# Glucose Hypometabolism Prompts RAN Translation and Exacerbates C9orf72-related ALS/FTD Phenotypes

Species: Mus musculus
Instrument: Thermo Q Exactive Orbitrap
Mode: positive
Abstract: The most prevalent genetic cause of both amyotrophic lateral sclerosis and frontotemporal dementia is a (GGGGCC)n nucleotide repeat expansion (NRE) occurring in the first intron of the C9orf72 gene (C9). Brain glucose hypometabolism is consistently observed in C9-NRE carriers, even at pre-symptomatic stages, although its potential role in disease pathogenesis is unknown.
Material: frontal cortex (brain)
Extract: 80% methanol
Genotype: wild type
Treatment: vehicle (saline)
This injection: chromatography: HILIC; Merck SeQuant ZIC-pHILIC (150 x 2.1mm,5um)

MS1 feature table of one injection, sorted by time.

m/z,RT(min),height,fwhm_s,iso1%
161.091,8.33,9.8e4,11,-
292.101,8.33,7.3e4,13,-
274.091,8.33,7.2e4,12,-
242.052,8.33,4.2e4,11,-
96.063,8.33,3.8e4,13,-
515.213,8.33,3.3e4,10,-
537.164,8.33,2.6e4,22,-
190.143,8.35,3.6e5,12,11
324.127,8.35,1.4e5,12,17
197.004,8.35,9.8e4,13,-
104.118,8.35,9.7e4,11,-
104.121,8.35,6.0e4,12,-
185.021,8.35,4.7e4,7,-
104.089,8.35,4.0e4,7,-
104.129,8.35,3.7e4,15,-
104.131,8.35,3.2e4,10,-
354.283,8.35,2.7e4,9,-
631.119,8.35,2.6e4,6,-
89.071,8.35,2.4e4,10,-
347.154,8.35,2.4e4,9,-
153.076,8.35,2.4e4,12,-
346.109,8.37,9.6e4,12,-
206.991,8.37,6.0e4,86,-
185.114,8.37,5.9e4,16,-
183.061,8.37,5.4e4,37,-
169.097,8.37,3.5e4,5,-
104.122,8.37,3.5e4,7,-
171.027,8.37,3.0e4,9,-
269.043,8.37,2.8e4,7,-
247.096,8.37,2.7e4,9,-
392.286,8.37,2.3e4,9,-
143.081,8.40,4.5e5,11,10
310.175,8.40,1.5e5,13,10
182.031,8.40,1.1e5,141,-
166.051,8.40,7.8e4,45,-
215.039,8.40,5.8e4,6,-
260.196,8.40,4.8e4,7,-
206.026,8.40,4.0e4,16,-
325.037,8.40,3.5e4,7,-
178.106,8.40,3.3e4,5,-
238.030,8.40,3.1e4,9,-
405.197,8.40,3.0e4,6,-
393.296,8.40,2.6e4,13,-
189.123,8.42,3.1e5,8,-
141.065,8.42,3.0e5,12,-
247.078,8.42,1.4e5,10,-
387.123,8.42,1.1e5,10,-
369.211,8.42,1.0e5,13,-
215.063,8.42,7.1e4,12,-
146.018,8.42,5.0e4,29,-
247.003,8.42,3.3e4,10,-
357.211,8.42,3.2e4,11,-
280.138,8.44,1.5e5,11,-
175.022,8.44,1.3e5,12,-
191.102,8.44,1.1e5,16,-
174.013,8.44,9.6e4,12,-
156.076,8.44,8.9e4,21,-
321.102,8.44,5.9e4,10,-
250.050,8.44,4.6e4,12,-
156.138,8.44,4.5e4,11,-
168.065,8.44,4.3e4,4,-
343.085,8.46,2.1e5,10,-
179.048,8.46,1.0e5,21,-
227.113,8.46,7.7e4,8,-
274.186,8.46,7.1e4,8,-
144.065,8.48,1.6e5,11,-
175.107,8.48,1.1e5,10,-
103.039,8.48,8.7e4,5,-
179.063,8.48,6.2e4,45,-
184.093,8.50,1.4e5,7,-
161.130,8.50,1.4e5,7,-
147.114,8.50,1.2e5,6,-
137.045,8.52,2.1e5,57,-
128.953,8.56,2.5e5,52,-
172.060,8.58,7.4e4,9,-
112.112,8.58,5.6e4,57,-
143.117,8.58,5.1e4,22,-
262.980,8.60,8.1e4,9,-
104.112,8.62,4.3e5,11,-
124.075,8.62,3.3e5,10,-
222.004,8.62,1.6e5,67,-
144.927,8.62,6.6e4,50,-
148.060,8.62,6.4e4,11,-
206.077,8.64,3.2e5,167,-
104.119,8.64,2.2e5,11,-
122.071,8.64,8.8e4,22,-
227.042,8.64,4.5e4,15,-
162.135,8.64,4.0e4,6,-
140.001,8.66,1.2e5,143,-
443.181,8.66,1.1e5,10,-
421.199,8.66,9.4e4,7,-
144.047,8.66,7.5e4,14,-
107.966,8.66,7.2e4,15,-
180.044,8.66,5.0e4,30,-
208.990,8.66,4.4e4,9,-
165.119,8.66,4.1e4,6,-
163.123,8.66,3.9e4,6,-
217.154,8.68,2.2e5,11,-
144.101,8.68,2.2e5,11,-
200.022,8.68,1.4e5,96,-
129.102,8.68,7.9e4,49,-
97.076,8.68,7.9e4,47,-
113.107,8.68,5.7e4,39,-
104.128,8.68,4.0e4,6,-
670.856,8.68,3.1e4,9,-
180.101,8.70,9.1e4,33,-
150.112,8.70,8.9e4,18,-
145.133,8.70,7.3e4,16,-
274.186,8.70,6.9e4,10,-
139.086,8.70,6.6e4,25,-
261.143,8.70,6.4e4,10,-
153.102,8.70,5.8e4,14,-
280.048,8.70,4.6e4,10,-
164.070,8.70,4.5e4,16,-
226.090,8.70,4.4e4,10,-
163.086,8.70,4.1e4,16,-
156.101,8.70,4.0e4,29,-
393.296,8.70,3.6e4,42,-
226.044,8.72,2.7e5,14,13
123.043,8.72,2.4e5,13,-
223.107,8.72,1.2e5,13,-
147.043,8.72,1.2e5,11,-
119.049,8.72,1.2e5,13,-
208.074,8.72,6.6e4,26,-
185.114,8.72,5.8e4,44,-
229.079,8.72,4.8e4,9,-
127.122,8.72,4.8e4,10,-
102.066,8.72,4.7e4,42,-
311.021,8.72,4.4e4,10,-
124.112,8.72,4.0e4,47,-
190.118,8.72,3.5e4,6,-
248.026,8.72,3.4e4,14,-
111.091,8.72,3.2e4,42,-
137.107,8.72,3.2e4,42,-
161.107,8.72,2.9e4,5,-
267.070,8.72,2.6e4,8,-
133.076,8.72,2.3e4,32,-
100.112,8.74,4.4e5,9,6
129.065,8.74,2.3e5,13,-
194.113,8.74,9.7e4,10,-
118.065,8.74,9.3e4,13,-
139.017,8.74,6.0e4,25,-
257.123,8.74,5.6e4,14,-
201.086,8.74,4.1e4,13,-
207.077,8.74,4.0e4,25,-
325.068,8.74,3.7e4,11,-
242.052,8.74,3.3e4,38,-
287.106,8.74,3.3e4,9,-
183.077,8.74,3.2e4,11,-
148.993,8.74,3.1e4,15,-
160.180,8.74,2.5e4,10,-
87.099,8.76,4.6e5,13,-
146.165,8.76,2.6e5,27,9
304.174,8.76,2.4e5,11,13
357.212,8.76,9.0e4,15,-
141.102,8.76,7.1e4,25,-
138.091,8.76,5.9e4,43,-
206.991,8.76,4.4e4,27,-
246.144,8.76,3.9e4,18,-
302.030,8.76,3.1e4,10,-
241.154,8.76,3.0e4,43,-
240.064,8.76,2.9e4,19,-
167.012,8.76,2.8e4,13,-
155.053,8.79,2.9e5,15,-
204.122,8.79,1.9e5,9,-
143.081,8.79,1.2e5,19,-
115.086,8.79,9.7e4,42,-
183.073,8.79,5.9e4,10,-
172.169,8.79,5.8e4,46,-
243.059,8.79,5.1e4,19,-
206.027,8.79,3.8e4,48,-
251.184,8.79,2.7e4,41,-
179.994,8.79,2.6e4,39,-
144.065,8.81,3.5e5,14,10
244.093,8.81,9.6e4,13,-
244.057,8.81,9.6e4,10,-
213.123,8.81,8.6e4,32,-
184.107,8.81,8.2e4,19,-
96.044,8.81,7.6e4,52,-
165.113,8.81,5.6e4,39,-
135.120,8.81,5.5e4,24,-
183.061,8.81,5.2e4,28,-
120.102,8.81,5.0e4,10,-
106.045,8.81,4.4e4,84,-
270.063,8.81,4.0e4,15,-
185.021,8.81,3.7e4,43,-
247.003,8.81,3.3e4,40,-
224.185,8.81,2.9e4,37,-
147.091,8.81,2.9e4,22,-
94.065,8.81,2.8e4,47,-
79.989,8.81,2.6e4,43,-
329.004,8.81,2.5e4,42,-
150.091,8.81,2.4e4,43,-
202.081,8.83,1.6e5,9,-
160.096,8.83,6.0e4,34,-
415.116,8.83,5.0e4,13,-
333.168,8.83,4.5e4,14,-
125.107,8.83,4.4e4,41,-
131.117,8.83,3.1e4,43,-
184.045,8.83,3.1e4,19,-
